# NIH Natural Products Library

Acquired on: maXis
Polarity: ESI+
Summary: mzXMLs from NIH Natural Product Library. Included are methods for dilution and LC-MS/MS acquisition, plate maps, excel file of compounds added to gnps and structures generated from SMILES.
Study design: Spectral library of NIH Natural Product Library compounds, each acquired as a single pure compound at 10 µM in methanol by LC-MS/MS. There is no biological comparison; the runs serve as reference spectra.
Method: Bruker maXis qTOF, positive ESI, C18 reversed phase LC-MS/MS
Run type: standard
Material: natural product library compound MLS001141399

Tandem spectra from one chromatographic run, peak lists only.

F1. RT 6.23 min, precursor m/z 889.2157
productMz: [537.394,538.392,539.394,375.124,371.166,372.160,548.305,507.374,722.350,379.159]
intensity: [100,45,21,15,13,12,9,9,8,8]

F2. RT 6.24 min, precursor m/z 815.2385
productMz: [537.394,538.394,539.399,301.134,696.366,321.930,273.146,297.242,535.517,288.138]
intensity: [100,43,14,6,4,4,4,4,4,4]

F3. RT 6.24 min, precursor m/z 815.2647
productMz: [537.393,538.395,539.394,301.137,540.397,537.327,509.528,513.214,537.834]
intensity: [100,37,10,6,4,3,2,2,2]

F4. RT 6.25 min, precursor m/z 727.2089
productMz: [199.096,371.162,353.092,642.341,724.818,724.904,385.174,392.312,722.350,435.215]
intensity: [100,87,72,72,60,59,58,58,58,57]

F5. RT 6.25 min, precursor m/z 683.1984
productMz: [597.329,216.098,467.244,492.078,658.851,184.110,124.086,557.291,264.269,121.135]
intensity: [100,60,60,60,60,59,58,58,57,56]

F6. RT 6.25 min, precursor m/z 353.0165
productMz: [233.079,163.041,191.036,105.033,131.081,200.052,215.063,189.046,218.051,105.074]
intensity: [100,26,14,13,13,12,12,11,11,11]

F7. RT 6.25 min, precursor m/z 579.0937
productMz: [301.141,302.144,245.081,303.148,277.886,297.009,217.983,160.902,297.228,411.155]
intensity: [100,19,11,4,3,3,3,3,2,2]

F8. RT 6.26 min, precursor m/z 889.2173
productMz: [537.394,538.406,371.159,538.392,227.184,235.839,420.992,198.959,570.983,101.917]
intensity: [100,60,50,39,31,29,29,28,27,24]

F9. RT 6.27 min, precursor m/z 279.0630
productMz: [149.024,150.028,121.027,122.032,151.031,113.912,116.130,169.075,161.059]
intensity: [100,17,13,3,3,2,2,2,2]

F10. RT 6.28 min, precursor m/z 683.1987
productMz: [680.458,259.120,597.313,130.019,405.204,232.091,537.398,177.911,347.183,215.098]
intensity: [100,93,93,85,81,78,73,69,69,67]

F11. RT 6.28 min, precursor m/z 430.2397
productMz: [311.292,369.138,312.293,223.206,325.336,382.071,165.090,108.990,145.102,346.970]
intensity: [100,10,10,10,10,9,9,9,8,8]

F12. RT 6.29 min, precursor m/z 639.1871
productMz: [287.144,514.257,227.739,387.207,347.163,127.036,167.095,184.985,216.095,155.074]
intensity: [100,67,66,66,64,57,54,51,51,48]
